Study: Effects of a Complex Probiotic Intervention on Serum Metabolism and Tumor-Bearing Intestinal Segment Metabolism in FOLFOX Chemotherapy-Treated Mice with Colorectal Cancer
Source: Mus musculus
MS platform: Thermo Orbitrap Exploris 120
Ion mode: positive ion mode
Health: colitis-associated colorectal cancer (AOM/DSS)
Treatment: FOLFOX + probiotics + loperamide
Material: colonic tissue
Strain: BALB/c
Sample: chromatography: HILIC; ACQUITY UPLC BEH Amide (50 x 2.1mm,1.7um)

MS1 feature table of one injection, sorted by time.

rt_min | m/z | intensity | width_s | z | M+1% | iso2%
3.47 | 274.140 | 4.8e5 | 4 | - | - | -
3.47 | 180.102 | 3.7e5 | 5 | - | - | -
3.47 | 260.124 | 3.5e5 | 11 | - | - | -
3.47 | 157.097 | 2.6e5 | 4 | - | - | -
3.48 | 99.055 | 2.1e6 | 4 | - | - | -
3.48 | 190.143 | 1.9e6 | 4 | 1 | 9 | -
3.48 | 126.102 | 1.0e6 | 10 | - | - | -
3.48 | 85.132 | 7.0e5 | 13 | - | - | -
3.48 | 332.193 | 6.5e5 | 3 | - | - | -
3.48 | 281.149 | 5.6e5 | 3 | - | - | -
3.48 | 246.119 | 5.5e5 | 3 | - | - | -
3.48 | 132.070 | 5.3e5 | 5 | - | - | -
3.48 | 239.139 | 4.3e5 | 3 | - | - | -
3.48 | 70.065 | 3.3e5 | 11 | - | - | -
3.48 | 132.066 | 3.3e5 | 10 | - | - | -
3.48 | 76.076 | 2.4e5 | 11 | - | - | -
3.48 | 103.068 | 2.3e5 | 3 | - | - | -
3.49 | 230.084 | 1.3e6 | 3 | - | - | -
3.49 | 131.081 | 1.1e6 | 4 | 1 | 11 | -
3.49 | 212.974 | 6.1e5 | 3 | - | - | -
3.49 | 125.082 | 4.1e5 | 7 | - | - | -
3.49 | 464.261 | 3.6e5 | 4 | - | - | -
3.49 | 104.066 | 3.4e5 | 4 | - | - | -
3.49 | 216.159 | 3.3e5 | 3 | - | - | -
3.49 | 119.118 | 2.8e5 | 10 | - | - | -
3.49 | 127.123 | 2.7e5 | 11 | - | - | -
3.49 | 156.102 | 2.5e5 | 3 | - | - | -
3.49 | 227.103 | 2.5e5 | 3 | - | - | -
3.49 | 226.118 | 2.4e5 | 6 | - | - | -
3.49 | 298.176 | 2.3e5 | 3 | - | - | -
3.50 | 166.053 | 1.5e6 | 5 | - | - | -
3.50 | 142.134 | 1.2e6 | 7 | 1 | 8 | -
3.50 | 246.108 | 9.1e5 | 5 | - | - | -
3.50 | 194.117 | 8.1e5 | 4 | 1 | 12 | -
3.50 | 220.092 | 7.9e5 | 3 | - | - | -
3.50 | 242.074 | 5.9e5 | 3 | - | - | -
3.50 | 190.992 | 5.3e5 | 3 | - | - | -
3.50 | 168.065 | 4.9e5 | 3 | - | - | -
3.50 | 264.056 | 4.9e5 | 3 | - | - | -
3.50 | 156.149 | 4.9e5 | 34 | - | - | -
